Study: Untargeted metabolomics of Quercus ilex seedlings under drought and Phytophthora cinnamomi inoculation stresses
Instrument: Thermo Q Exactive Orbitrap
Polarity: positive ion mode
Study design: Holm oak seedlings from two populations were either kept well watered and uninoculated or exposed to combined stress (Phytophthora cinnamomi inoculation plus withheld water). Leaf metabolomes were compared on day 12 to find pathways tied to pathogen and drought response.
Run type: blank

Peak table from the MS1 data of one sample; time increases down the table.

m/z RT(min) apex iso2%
327.228 11.06 4.0e5 -
165.088 11.06 2.2e5 -
244.910 11.06 2.0e5 -
365.245 11.07 6.3e5 -
426.393 11.07 3.7e5 -
481.253 11.07 9.8e5 -
475.236 11.07 9.5e5 -
332.292 11.07 7.8e5 -
389.197 11.07 6.6e5 -
548.612 11.07 6.4e5 -
201.100 11.07 5.1e5 -
464.373 11.07 5.0e5 -
591.386 11.07 4.3e5 -
598.628 11.07 3.8e5 -
727.548 11.07 3.3e5 -
422.326 11.07 3.2e5 -
164.001 11.07 2.9e5 -
162.030 11.07 2.6e5 -
536.612 11.08 2.0e6 -
691.417 11.08 8.6e5 -
436.342 11.08 7.5e5 -
218.994 11.08 2.8e5 -
361.234 11.08 2.7e5 -
140.995 11.08 2.6e5 -
104.107 11.08 2.6e5 -
783.574 11.08 6.4e5 -
116.993 11.08 3.2e5 -
236.167 11.08 2.4e5 -
363.286 11.09 3.6e5 -
133.029 11.09 3.1e5 -
83.085 11.09 2.5e5 -
405.259 11.09 2.2e5 -
101.092 11.09 2.1e5 -
116.982 11.09 1.2e6 -
409.271 11.09 1.1e6 -
295.187 11.09 2.9e5 -
388.342 11.09 2.8e5 -
136.931 11.09 2.3e5 -
305.157 11.10 3.4e5 -
146.912 11.10 2.5e5 -
132.065 11.10 2.2e5 -
511.360 11.10 3.1e5 -
668.618 11.11 4.6e5 -
642.210 11.11 4.2e5 -
130.055 11.11 2.3e5 -
647.165 11.11 2.3e5 -
167.988 11.11 2.3e5 -
397.271 11.11 4.7e5 -
111.044 11.12 3.2e5 -
323.255 11.12 2.8e5 -
148.997 11.12 2.4e5 -
139.063 11.12 2.3e5 -
353.302 11.12 7.6e5 -
389.250 11.12 2.7e5 -
346.957 11.12 2.5e5 -
452.844 11.12 2.3e5 -
298.953 11.12 2.2e5 -
361.234 11.12 2.0e5 -
104.010 11.13 2.5e5 -
331.208 11.13 3.6e5 -
304.932 11.13 2.4e5 -
278.893 11.13 2.4e5 -
124.075 11.13 2.2e5 -
338.341 11.14 3.4e5 -
325.235 11.14 2.4e5 -
116.982 11.15 1.1e6 -
459.302 11.15 3.3e5 -
518.375 11.15 3.3e5 -
497.257 11.15 3.0e5 -
223.166 11.15 2.8e5 -
210.006 11.15 2.5e5 -
349.183 11.15 2.3e5 -
201.100 11.15 5.2e5 -
407.312 11.15 4.2e5 -
471.270 11.15 3.5e5 -
212.100 11.15 2.7e5 -
150.127 11.15 2.2e5 -
281.136 11.15 2.1e5 -
758.816 11.16 2.8e5 -
405.259 11.16 2.8e5 -
244.910 11.16 2.5e5 -
101.099 11.16 2.5e5 -
165.987 11.16 2.4e5 -
109.062 11.16 2.0e5 -
675.600 11.16 5.3e5 -
267.268 11.16 4.1e5 -
525.376 11.16 3.0e5 -
309.240 11.16 2.6e5 -
123.099 11.16 2.2e5 -
141.091 11.17 2.2e5 -
317.245 11.17 6.6e5 -
339.277 11.17 2.6e5 -
295.151 11.17 2.4e5 -
265.177 11.17 2.1e5 -
146.912 11.18 2.5e5 -
238.907 11.18 2.4e5 -
150.026 11.18 3.7e5 -
626.659 11.18 3.7e5 -
249.184 11.18 3.2e5 -
564.643 11.18 2.9e5 -
